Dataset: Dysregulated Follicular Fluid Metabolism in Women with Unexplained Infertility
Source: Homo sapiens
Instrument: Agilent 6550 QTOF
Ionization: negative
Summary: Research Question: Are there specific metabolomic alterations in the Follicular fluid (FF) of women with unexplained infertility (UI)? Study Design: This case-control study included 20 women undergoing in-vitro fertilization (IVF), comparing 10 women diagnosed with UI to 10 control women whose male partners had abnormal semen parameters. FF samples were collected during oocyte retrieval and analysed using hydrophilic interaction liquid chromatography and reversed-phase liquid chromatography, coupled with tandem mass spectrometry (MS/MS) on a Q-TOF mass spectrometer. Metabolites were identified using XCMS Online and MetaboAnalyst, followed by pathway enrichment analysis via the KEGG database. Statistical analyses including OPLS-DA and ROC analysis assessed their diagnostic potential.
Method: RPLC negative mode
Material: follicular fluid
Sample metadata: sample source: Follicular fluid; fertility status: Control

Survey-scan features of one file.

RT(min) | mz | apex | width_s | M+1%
8.00 | 447.3045 | 2.0e3 | 37 | -
8.00 | 288.9866 | 1.3e3 | 25 | -
8.00 | 130.9910 | 1.2e3 | 120 | -
8.00 | 445.2843 | 1.0e3 | 21 | -
8.00 | 432.0018 | 7.8e2 | 26 | -
8.01 | 541.0007 | 2.9e3 | 217 | -
8.01 | 468.9969 | 2.9e3 | 203 | -
8.01 | 502.9973 | 2.7e3 | 122 | -
8.01 | 482.9970 | 2.7e3 | 144 | -
8.01 | 525.0013 | 2.7e3 | 59 | -
8.01 | 168.8344 | 2.6e3 | 148 | -
8.01 | 404.9903 | 2.5e3 | 118 | -
8.01 | 352.9928 | 2.1e3 | 12 | -
8.01 | 282.9865 | 1.8e3 | 35 | -
8.01 | 214.9927 | 1.5e3 | 124 | -
8.01 | 159.8437 | 1.3e3 | 140 | -
8.01 | 325.1010 | 1.1e3 | 31 | -
8.01 | 110.9069 | 1.0e3 | 95 | -
8.01 | 152.9952 | 9.9e2 | 123 | -
8.01 | 640.3961 | 9.4e2 | 24 | -
8.01 | 142.9913 | 9.3e2 | 152 | -
8.01 | 345.2037 | 9.0e2 | 27 | -
8.01 | 363.2499 | 8.4e2 | 19 | -
8.06 | 462.9959 | 3.0e3 | 126 | -
8.06 | 508.9977 | 2.9e3 | 137 | -
8.06 | 424.9918 | 2.6e3 | 113 | -
8.06 | 323.1036 | 2.6e3 | 46 | -
8.06 | 427.2566 | 2.3e3 | 23 | -
8.06 | 336.9958 | 2.0e3 | 46 | -
8.06 | 328.9874 | 2.0e3 | 77 | -
8.06 | 333.2045 | 1.6e3 | 40 | -
8.06 | 429.2573 | 1.5e3 | 21 | -
8.06 | 323.2187 | 1.2e3 | 35 | -
8.06 | 312.9945 | 1.2e3 | 27 | -
8.06 | 249.1468 | 1.1e3 | 37 | -
8.06 | 138.9195 | 9.3e2 | 115 | -
8.12 | 553.0017 | 2.7e3 | 109 | -
8.12 | 310.9910 | 1.7e3 | 55 | -
8.12 | 197.0015 | 1.1e3 | 42 | -
8.12 | 307.1539 | 9.3e2 | 38 | -
8.12 | 198.9983 | 9.1e2 | 41 | -
8.18 | 420.9963 | 2.5e3 | 192 | -
8.18 | 539.0015 | 2.5e3 | 80 | -
8.18 | 316.9864 | 2.4e3 | 217 | -
8.18 | 653.0197 | 1.8e3 | 31 | -
8.18 | 314.9881 | 1.8e3 | 66 | -
8.18 | 232.9845 | 1.7e3 | 143 | -
8.18 | 239.0854 | 1.6e3 | 75 | -
8.18 | 429.2970 | 1.4e3 | 13 | -
8.18 | 260.9958 | 1.4e3 | 21 | -
8.18 | 562.2215 | 1.1e3 | 24 | -
8.19 | 645.0149 | 2.5e3 | 112 | -
8.19 | 333.1140 | 2.5e3 | 42 | -
8.19 | 512.2932 | 1.7e3 | 35 | 53
8.19 | 451.2582 | 1.4e3 | 37 | -
8.19 | 272.9909 | 1.3e3 | 64 | -
8.19 | 166.9919 | 1.2e3 | 138 | -
8.19 | 236.9901 | 1.1e3 | 21 | -
8.19 | 210.9952 | 1.1e3 | 43 | -
8.19 | 131.8882 | 1.0e3 | 129 | -
8.19 | 383.2241 | 6.8e2 | 15 | -
8.23 | 202.9938 | 1.5e3 | 35 | -
8.23 | 335.2173 | 1.5e3 | 27 | -
8.23 | 226.9925 | 1.3e3 | 54 | -
8.23 | 297.0430 | 1.0e3 | 35 | -
8.23 | 347.2108 | 1.0e3 | 18 | -
8.23 | 162.0176 | 1.0e3 | 124 | -
8.23 | 212.9963 | 8.7e2 | 97 | -
8.23 | 367.2446 | 7.5e2 | 28 | -
8.31 | 488.9951 | 3.0e3 | 163 | -
8.31 | 527.0007 | 2.9e3 | 142 | -
8.31 | 547.0049 | 2.8e3 | 151 | -
8.31 | 382.9924 | 2.1e3 | 53 | -
8.31 | 234.9980 | 1.3e3 | 59 | -
8.31 | 611.3751 | 1.2e3 | 32 | -
8.31 | 143.8849 | 1.0e3 | 105 | -
8.31 | 751.0269 | 7.9e2 | 31 | -
8.39 | 545.0044 | 3.0e3 | 175 | -
8.39 | 510.9959 | 2.6e3 | 51 | -
8.39 | 649.0158 | 2.2e3 | 67 | -
8.39 | 277.1797 | 2.1e3 | 32 | -
8.39 | 352.9960 | 1.8e3 | 25 | -
8.39 | 256.9881 | 1.5e3 | 64 | -
8.39 | 355.1088 | 1.5e3 | 27 | -
8.39 | 193.0847 | 9.8e2 | 120 | -
8.39 | 206.9873 | 8.3e2 | 58 | -
8.44 | 565.0040 | 3.1e3 | 185 | -
8.44 | 295.2247 | 3.1e3 | 39 | -
8.44 | 337.2351 | 3.0e3 | 31 | -
8.44 | 586.2416 | 2.8e3 | 28 | -
8.44 | 589.0056 | 2.7e3 | 155 | -
8.44 | 561.0029 | 2.7e3 | 227 | -
8.44 | 571.0065 | 2.6e3 | 195 | -
8.44 | 374.9965 | 1.9e3 | 41 | -
8.44 | 253.2143 | 1.3e3 | 38 | -
8.44 | 231.0022 | 1.3e3 | 28 | -
8.44 | 182.9872 | 1.1e3 | 118 | -
8.52 | 569.2699 | 3.1e3 | 38 | -
8.52 | 595.0111 | 2.9e3 | 121 | -
8.52 | 504.9972 | 2.8e3 | 90 | -
